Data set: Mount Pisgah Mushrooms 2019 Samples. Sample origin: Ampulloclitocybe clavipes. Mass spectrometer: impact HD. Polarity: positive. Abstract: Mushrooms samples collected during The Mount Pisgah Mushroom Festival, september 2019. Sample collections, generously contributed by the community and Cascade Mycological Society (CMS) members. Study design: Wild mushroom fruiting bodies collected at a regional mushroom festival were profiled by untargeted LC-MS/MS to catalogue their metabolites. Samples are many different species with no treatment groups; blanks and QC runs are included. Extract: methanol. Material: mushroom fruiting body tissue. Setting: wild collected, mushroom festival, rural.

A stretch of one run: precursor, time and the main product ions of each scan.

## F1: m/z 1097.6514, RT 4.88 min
542.319/23
522.343/49
521.340/280
520.337/999
502.327/50
184.053/189
104.078/97

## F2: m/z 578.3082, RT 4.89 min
338.266/27
337.263/107
145.045/71
144.041/999
142.025/36
127.029/22
126.028/245
98.030/23

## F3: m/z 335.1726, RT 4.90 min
335.173/999
333.191/55
319.216/66
205.100/39
177.106/35
151.051/29
135.056/51
121.074/36
119.057/37
109.072/32
107.057/29
95.056/32
93.040/35
81.038/35

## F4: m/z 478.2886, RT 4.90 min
338.267/247
337.263/999
307.269/34
306.268/127
263.224/45
197.001/39
135.091/46
133.075/39
123.090/34
121.075/41
109.073/55
107.057/59
95.056/58
81.038/48

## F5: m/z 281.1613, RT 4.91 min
159.094/110
145.077/109
138.038/114
137.035/999
133.076/123
131.059/113
121.074/160
119.059/119
109.073/235
107.057/204
105.041/160
95.056/480
93.039/152
81.038/476

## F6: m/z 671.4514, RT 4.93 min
669.402/168
625.386/182
624.385/298
365.220/256
359.210/121
358.195/220
357.193/578
349.225/383
348.214/271
347.210/999
337.265/178
335.209/470
333.194/215
332.117/111

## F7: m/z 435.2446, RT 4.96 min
338.267/254
337.263/999
263.222/128
245.210/69
172.999/67
161.110/44
154.987/157
147.092/44
133.076/55
123.090/56
109.073/85
98.955/191
95.055/137
81.038/73

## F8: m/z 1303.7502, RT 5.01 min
435.244/47
418.237/171
417.233/723
339.270/27
338.267/227
337.264/999
264.226/144
263.222/770
246.214/35
245.211/202
172.999/121
154.987/410
151.124/26
98.955/26

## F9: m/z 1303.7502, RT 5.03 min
435.244/55
419.239/27
418.238/175
417.233/732
339.270/30
338.267/215
337.264/999
264.226/139
263.223/766
246.214/45
245.211/205
172.999/127
165.141/28
154.987/388

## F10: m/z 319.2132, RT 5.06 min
319.214/192
317.168/56
303.222/73
265.166/282
263.150/95
180.127/66
179.122/999
177.106/94
161.073/93
149.073/58
135.055/460
123.054/507
109.036/120
95.056/56

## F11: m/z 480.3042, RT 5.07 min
478.250/82
461.199/36
434.261/56
341.285/34
340.282/226
339.279/999
337.262/52
309.286/43
308.283/156
265.237/41
154.987/51
121.074/31
109.072/31
95.055/42

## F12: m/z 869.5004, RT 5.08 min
418.238/40
417.233/144
339.270/35
338.267/251
337.264/999
264.226/107
263.222/570
246.215/36
245.211/186
172.999/122
163.126/33
154.987/450
147.020/42
98.954/51

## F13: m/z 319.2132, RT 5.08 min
303.220/45
266.169/29
265.165/355
247.154/25
193.139/28
180.126/64
179.122/999
149.072/25
137.071/38
135.055/70
123.054/515
121.074/24
109.036/88
95.055/36

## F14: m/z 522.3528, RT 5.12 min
522.352/135
504.340/34
339.279/37
258.095/24
185.056/57
184.053/999
124.973/58
104.078/258
86.065/53

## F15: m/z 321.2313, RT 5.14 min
321.231/342
303.217/61
265.165/305
180.126/155
179.122/999
149.071/68
137.070/58
135.091/53
135.056/69
123.090/55
123.054/516
109.037/113
107.057/60
95.055/53

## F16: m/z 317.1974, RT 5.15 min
317.198/999
315.217/77
300.185/58
265.166/39
179.122/145
177.106/38
151.087/41
135.054/54
133.077/39
123.054/87
121.074/48
109.074/49
93.039/41
81.037/38

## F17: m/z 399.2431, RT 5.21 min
397.275/53
337.197/21
300.153/22
299.148/204
243.083/41
200.057/84
199.054/999
142.986/410
124.973/228
116.967/24
101.067/237
98.955/547
83.053/90

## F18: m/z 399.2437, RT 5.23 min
397.274/652
371.263/73
370.263/314
337.196/231
319.189/123
299.150/149
199.054/999
161.109/74
142.986/238
124.973/261
119.057/77
101.068/360
98.955/609
83.054/104

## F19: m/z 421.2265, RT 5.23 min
421.227/999
406.254/185
369.185/444
351.173/332
337.193/253
333.162/259
321.132/723
221.038/444
173.073/193
157.078/182
154.987/232
146.957/711
128.045/903
95.055/252

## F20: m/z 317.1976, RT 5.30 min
317.197/999
263.151/134
179.122/107
177.104/365
161.072/136
149.073/116
147.092/275
135.055/989
123.052/90
107.057/96
95.056/140
93.040/91
91.023/95
81.036/108

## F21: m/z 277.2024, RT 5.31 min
277.202/72
165.105/45
150.003/48
148.999/999
147.093/162
133.076/93
119.058/90
107.058/53
105.040/110
95.056/98
93.039/92
91.023/137
81.038/93
79.021/90

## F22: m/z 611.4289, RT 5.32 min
611.428/23
609.375/31
455.211/30
331.212/21
320.217/41
319.213/359
318.202/226
317.197/999
301.127/32
279.217/23
186.084/42

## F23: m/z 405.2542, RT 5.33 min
405.252/268
403.275/146
390.280/126
389.277/483
387.241/73
373.225/250
342.201/207
341.198/999
340.259/72
321.223/84
235.132/76
225.024/94
153.043/91
135.090/131

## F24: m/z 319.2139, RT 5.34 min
319.214/999
317.198/118
265.165/48
263.147/24
241.061/30
179.123/157
177.105/61
161.075/27
136.062/24
135.056/146
133.075/34
131.061/23
123.053/128
105.042/30

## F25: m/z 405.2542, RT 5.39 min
405.255/999
403.273/31
403.243/34
388.245/134
387.243/758
374.232/32
373.225/89
356.222/40
355.215/113
342.203/35
341.198/95
335.239/27
333.232/40
153.042/43

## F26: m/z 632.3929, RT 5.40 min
614.381/32
493.375/58
492.372/359
491.369/999
352.142/40
337.264/33
306.267/38
263.223/53
229.127/32
173.096/48
155.083/118
123.091/25
109.073/176
95.056/32

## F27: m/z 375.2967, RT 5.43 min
375.296/999
251.162/395
250.155/772
249.148/748
236.138/174
235.131/666
234.123/191
223.131/243
209.113/337
208.105/150
207.098/161
197.114/147
195.097/292
157.079/349

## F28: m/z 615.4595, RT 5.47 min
613.394/223
465.290/64
337.262/55
320.216/257
319.212/999
317.196/91
295.213/106
185.078/53
161.073/55
135.090/76
133.076/69
121.074/78
119.057/59
109.073/54

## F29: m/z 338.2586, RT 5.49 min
319.216/98
291.218/49
263.224/45
194.106/127
193.102/999
133.075/49
121.074/53
109.072/95
107.056/59
95.055/135
93.040/66
81.038/120
79.021/55
76.006/64

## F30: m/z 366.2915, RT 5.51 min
133.076/45
123.091/31
121.074/45
109.073/65
107.057/31
105.042/33
104.042/294
95.056/111
93.040/34
87.033/56
87.013/211
86.029/999
81.038/107
79.021/30

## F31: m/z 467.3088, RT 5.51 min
467.309/999
465.292/58
449.299/17
186.078/15
185.072/198
170.071/17
167.060/14
167.023/14
153.043/12
142.025/23
139.061/125
114.027/15
111.064/23
86.029/20

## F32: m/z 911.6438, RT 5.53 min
909.555/105
549.359/89
546.361/93
545.352/87
543.360/90
472.267/89
468.311/255
467.309/999
465.296/145
457.231/119
388.271/140
366.295/78
337.264/171
184.053/135

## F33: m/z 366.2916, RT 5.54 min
133.077/42
109.073/60
107.057/48
105.042/40
104.042/238
95.055/122
93.040/53
91.023/47
87.032/59
87.013/215
86.029/999
81.038/103
79.022/35
67.020/35

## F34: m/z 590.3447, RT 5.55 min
494.389/32
493.386/128
338.268/64
337.263/251
157.082/91
156.079/999
95.055/21
72.011/30

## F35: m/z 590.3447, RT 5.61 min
587.407/52
493.385/45
491.371/34
477.356/80
376.302/33
375.295/66
338.267/55
337.264/222
263.223/28
157.081/132
156.079/999
135.091/31
95.055/48
72.010/40

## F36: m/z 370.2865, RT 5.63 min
327.240/128
326.238/999
309.268/116
202.104/31
147.094/22
114.027/66
86.028/23

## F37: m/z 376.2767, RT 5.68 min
348.280/154
330.268/114
252.171/132
248.184/134
237.148/81
197.113/113
171.095/100
159.094/428
157.078/999
149.109/87
114.027/780
107.059/126
96.014/86
95.055/82

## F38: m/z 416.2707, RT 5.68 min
416.268/59
354.265/122
321.232/65
154.987/53
149.107/36
139.025/145
137.015/82
136.011/999
121.074/62
114.027/74
109.073/52
97.071/41
95.055/58
92.016/78

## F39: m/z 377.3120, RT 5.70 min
377.311/585
253.179/83
252.171/98
251.164/121
237.147/71
211.129/86
197.112/72
183.096/77
171.095/96
159.094/549
158.082/116
157.078/999
149.108/98
142.053/74

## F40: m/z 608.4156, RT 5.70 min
411.320/22
393.304/23
379.319/48
378.315/348
377.312/999
253.180/37
251.165/21
191.086/27
171.095/31
159.094/87
157.078/58
107.057/25

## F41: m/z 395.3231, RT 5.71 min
376.302/150
375.296/428
251.163/393
250.155/376
249.148/555
235.131/289
223.130/208
211.129/227
209.113/205
195.098/187
157.078/325
132.040/165
114.027/999
86.028/164

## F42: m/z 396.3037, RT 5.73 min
376.299/112
375.295/62
251.161/102
250.155/140
249.148/107
236.135/65
235.132/120
209.115/67
157.078/100
132.039/302
115.011/178
114.027/999
96.015/70
86.028/252

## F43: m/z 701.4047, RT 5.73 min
603.426/62
587.421/67
586.416/333
585.414/771
337.264/84
323.174/110
267.145/236
250.135/151
249.133/999
231.120/49
221.137/112
213.109/51
203.125/81
137.035/304

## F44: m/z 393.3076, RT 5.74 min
391.236/260
375.294/210
251.161/174
250.156/248
249.148/220
235.132/135
223.130/133
209.114/174
195.099/128
157.078/220
132.040/133
115.011/116
114.027/999
86.029/161

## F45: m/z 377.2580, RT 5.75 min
377.258/999
375.295/74
338.197/94
337.196/102
320.188/62
319.181/79
250.153/46
236.142/53
235.131/48
223.126/54
157.079/115
148.987/55
100.046/77
83.054/65

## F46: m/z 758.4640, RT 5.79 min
671.525/94
618.444/315
617.442/685
586.417/280
585.415/642
449.297/165
390.289/81
331.213/129
267.145/255
250.136/179
249.133/999
221.136/108
184.053/483
137.035/150

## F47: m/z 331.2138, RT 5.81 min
331.213/999
301.191/68
300.181/159
218.100/43
202.102/69
169.079/38
149.109/46
145.078/48
135.051/48
123.055/42
107.055/58
97.034/48
95.055/64
93.040/85

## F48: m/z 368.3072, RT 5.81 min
265.241/30
149.108/30
135.092/86
121.075/54
109.073/41
107.058/30
104.041/286
97.072/38
95.055/91
93.040/51
87.013/219
86.029/999
83.053/26
81.038/46

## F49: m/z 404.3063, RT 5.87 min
404.307/801
402.291/96
389.277/46
271.228/115
146.056/74
128.044/999
120.053/87
114.028/118
109.071/32
105.041/37
96.014/64
95.054/83
93.038/40
86.030/48

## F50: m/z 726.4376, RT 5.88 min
726.433/174
724.609/581
724.459/183
723.486/281
587.424/167
586.418/489
585.413/999
430.285/440
337.261/203
267.147/217
250.132/185
249.133/832
203.127/156
137.034/199

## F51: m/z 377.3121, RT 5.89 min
377.311/666
375.295/107
252.171/102
251.163/113
250.155/92
249.149/92
211.130/89
197.112/91
171.095/77
159.094/545
158.082/133
157.078/999
149.109/91
107.057/86

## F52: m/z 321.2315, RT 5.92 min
321.232/848
303.220/87
266.170/129
265.166/862
179.122/471
159.095/70
137.070/136
135.055/183
123.054/999
121.074/112
119.059/77
109.037/124
107.057/78
95.056/129

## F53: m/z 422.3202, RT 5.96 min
420.304/279
419.273/117
389.277/73
360.282/145
342.271/85
189.072/70
160.074/241
144.041/154
143.064/100
142.062/999
111.016/116
109.074/71
100.046/474
82.033/90

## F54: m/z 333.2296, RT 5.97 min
333.229/999
203.122/78
179.121/96
177.108/217
161.072/101
149.107/113
147.094/113
143.061/108
135.056/462
133.039/81
131.059/83
107.057/130
95.055/132
93.041/79

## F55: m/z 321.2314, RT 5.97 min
321.230/290
303.218/32
265.165/88
193.139/49
180.125/118
179.122/999
135.055/77
133.075/32
123.054/207
119.059/36
109.072/33
109.037/70
107.057/33
95.055/46

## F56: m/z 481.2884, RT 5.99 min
481.288/999
479.309/266
479.277/130
465.330/48
463.281/48
461.324/49
461.196/111
419.290/46
356.220/111
355.216/465
337.262/84
230.078/46
186.085/80
181.114/47

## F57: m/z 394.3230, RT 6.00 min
392.318/241
375.294/177
250.154/91
249.148/94
133.078/84
132.076/987
115.047/149
114.027/395
109.074/75
100.046/357
95.055/125
93.039/70
86.065/999
81.036/90

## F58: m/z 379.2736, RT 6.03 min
379.273/999
377.311/178
377.264/59
376.300/54
251.160/37
211.129/61
183.095/42
159.095/41
158.083/39
157.079/184
114.026/54
109.072/49
100.045/44
95.055/55

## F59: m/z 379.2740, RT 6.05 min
379.275/999
377.305/151
377.257/103
376.304/53
344.241/41
250.153/106
183.088/53
159.093/131
157.077/157
109.072/59
100.045/146
95.055/53
81.036/63
79.023/42

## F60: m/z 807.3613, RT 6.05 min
807.362/999
695.306/240
583.250/302
472.198/151
471.195/590
452.317/195
451.314/621
380.277/87
379.274/303
360.141/195
359.137/914
248.083/87
247.078/656
135.016/209

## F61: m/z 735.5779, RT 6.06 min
733.474/88
732.466/37
499.379/54
498.376/121
480.361/37
475.375/129
474.375/440
456.364/51
381.283/33
380.276/225
379.273/999
301.201/40
236.134/127
184.055/38

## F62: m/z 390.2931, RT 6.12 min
375.294/347
330.266/548
267.159/715
250.155/273
249.150/553
248.138/376
247.133/504
234.123/296
223.129/384
209.112/256
174.107/363
172.091/999
157.074/276
128.045/493

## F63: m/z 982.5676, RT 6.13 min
982.580/59
965.562/67
964.555/97
939.578/102
938.577/231
921.569/135
920.566/235
841.598/73
840.597/120
822.586/53
735.461/73
231.082/169
230.079/999
186.086/361

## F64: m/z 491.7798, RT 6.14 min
473.225/135
449.297/294
357.234/116
319.220/136
301.205/347
263.223/126
231.083/120
230.079/999
187.089/115
186.086/917
185.078/246
184.070/251
127.007/253
95.056/137

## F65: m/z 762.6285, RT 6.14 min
762.629/999
760.601/151
672.526/80
613.482/148
575.503/84
546.425/89
545.419/221
501.393/93
500.393/286
498.375/202
492.376/104
491.369/393
236.134/113
184.053/966

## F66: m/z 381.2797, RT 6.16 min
381.279/999
293.199/34
252.175/32
209.058/28
199.132/27
177.108/34
158.080/32
149.074/25
139.087/55
105.043/43
100.045/118
81.038/25
70.032/39

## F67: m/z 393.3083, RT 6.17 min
375.297/488
305.214/425
267.160/999
251.164/327
249.148/758
241.143/799
239.127/452
227.125/845
223.131/730
221.115/561
211.129/420
209.114/867
197.113/359
195.098/417

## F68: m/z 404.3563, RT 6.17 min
375.244/70
359.307/215
358.300/999
342.262/60
319.212/55
306.264/51
250.168/56
194.092/51
184.048/51
178.100/62
166.064/288
120.054/319
103.026/51
97.036/51

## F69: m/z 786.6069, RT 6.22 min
786.609/93
784.605/138
710.572/36
699.553/47
698.544/94
697.539/187
185.056/58
184.053/999

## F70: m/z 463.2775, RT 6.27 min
463.277/999
373.228/16
357.221/10
356.219/84
355.215/364
131.021/12

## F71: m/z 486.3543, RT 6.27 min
333.232/53
316.225/280
315.220/999
245.139/144
219.194/201
199.127/61
191.086/156
163.127/104
149.108/381
147.094/60
125.105/62
109.036/80
107.058/69
95.056/85

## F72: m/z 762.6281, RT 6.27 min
762.629/871
760.602/229
759.597/179
674.539/54
673.537/150
672.528/224
501.394/83
500.391/260
498.375/188
491.370/139
401.188/51
236.133/97
185.057/64
184.053/999

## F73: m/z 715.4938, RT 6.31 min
452.317/64
451.313/210
435.309/52
434.306/357
433.302/999

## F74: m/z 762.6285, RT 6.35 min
762.627/999
760.603/169
672.528/84
577.520/63
575.502/80
501.395/98
500.391/333
499.376/68
498.374/259
491.371/80
480.362/61
236.133/178
185.056/57
184.053/959

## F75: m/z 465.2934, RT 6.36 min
465.292/999
463.280/290
462.356/62
462.315/60
404.253/47
358.235/89
357.233/274
355.216/86
295.106/50
187.090/47
184.963/52
163.122/53
155.086/47
127.004/73

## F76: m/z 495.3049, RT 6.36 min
495.304/999
493.379/11
493.307/8
463.273/18
373.222/11
357.216/11
356.217/57
355.216/264
337.264/18
264.228/11
263.222/12
109.072/11
98.954/13
95.056/9

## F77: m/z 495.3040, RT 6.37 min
495.304/999
493.346/17
463.282/11
373.224/11
357.217/15
356.219/67
355.215/345
338.268/11
337.264/17
184.054/13
154.988/18
135.094/9
131.059/9
95.055/16

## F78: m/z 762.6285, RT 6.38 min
762.628/999
760.604/167
760.522/55
759.597/55
759.521/81
672.525/72
577.518/67
575.503/63
501.392/89
500.392/305
499.379/78
498.376/181
236.134/106
184.053/890

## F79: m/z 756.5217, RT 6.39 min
672.529/97
671.524/233
613.482/107
599.500/138
598.494/469
597.486/999
575.501/62
498.376/60
432.304/73
337.267/77
317.237/82
263.223/56
184.053/906
95.056/64

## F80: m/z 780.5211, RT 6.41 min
780.525/56
777.649/58
697.541/159
641.502/100
640.501/482
639.498/999
597.484/60
360.254/139
359.250/592
337.263/85
304.224/67
303.220/334
184.053/873
175.129/112

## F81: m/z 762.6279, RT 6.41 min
762.627/999
760.605/142
672.532/50
577.517/52
575.504/75
502.404/57
501.395/82
500.392/280
499.379/56
498.378/176
480.364/49
236.133/119
185.056/49
184.053/961

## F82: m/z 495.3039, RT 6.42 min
495.305/999
493.371/15
493.326/17
373.224/19
369.235/14
357.223/39
356.217/134
355.216/499
337.264/29
263.223/12
186.083/16
154.986/18
105.046/14
81.039/18

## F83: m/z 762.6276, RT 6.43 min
762.628/888
760.601/122
759.591/46
672.528/50
577.518/58
575.502/62
502.407/55
501.397/96
500.391/274
498.378/180
480.367/54
236.134/109
185.055/45
184.053/999

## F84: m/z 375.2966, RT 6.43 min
375.295/999
373.266/151
251.161/490
250.154/574
249.148/714
236.136/193
235.132/339
223.131/358
211.129/149
209.114/254
208.105/158
197.115/157
195.096/255
157.078/342

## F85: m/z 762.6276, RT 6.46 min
762.628/999
760.596/130
673.535/53
577.518/89
575.503/87
502.407/56
501.394/98
500.391/300
499.379/66
498.378/203
482.381/52
236.133/110
185.056/86
184.053/994

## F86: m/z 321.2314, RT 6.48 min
321.231/499
303.220/60
266.171/108
265.165/839
247.153/83
179.122/237
137.071/130
135.054/145
124.056/124
123.054/999
121.075/82
119.059/58
109.036/95
95.056/48

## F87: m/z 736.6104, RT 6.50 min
736.611/999
733.483/87
599.505/38
521.419/31
500.390/44
499.380/45
498.371/117
480.361/47
475.379/99
474.374/471
467.366/47
456.362/53
301.205/43
236.133/110

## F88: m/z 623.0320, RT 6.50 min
623.031/999
558.015/248
541.007/95
540.004/790
477.985/377
475.987/169
455.983/111
416.953/53
415.964/58
413.973/103
393.963/169
331.948/59
291.925/50
289.931/59

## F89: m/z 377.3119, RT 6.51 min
377.312/705
375.294/143
253.179/51
251.162/56
250.155/66
249.149/63
171.096/71
160.098/62
159.094/560
158.081/157
157.078/999
149.109/104
142.053/53
95.054/44

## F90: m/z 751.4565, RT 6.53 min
751.454/378
748.486/63
656.496/255
655.492/634
654.479/410
653.475/999
636.461/65
635.465/144
614.486/112
613.484/387
488.392/93
337.226/65
319.214/151
277.203/144

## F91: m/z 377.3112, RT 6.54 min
377.311/663
375.295/305
253.182/87
251.163/106
250.153/100
249.148/142
225.146/74
197.113/60
195.097/66
183.094/75
159.093/587
158.081/155
157.078/999
149.109/123
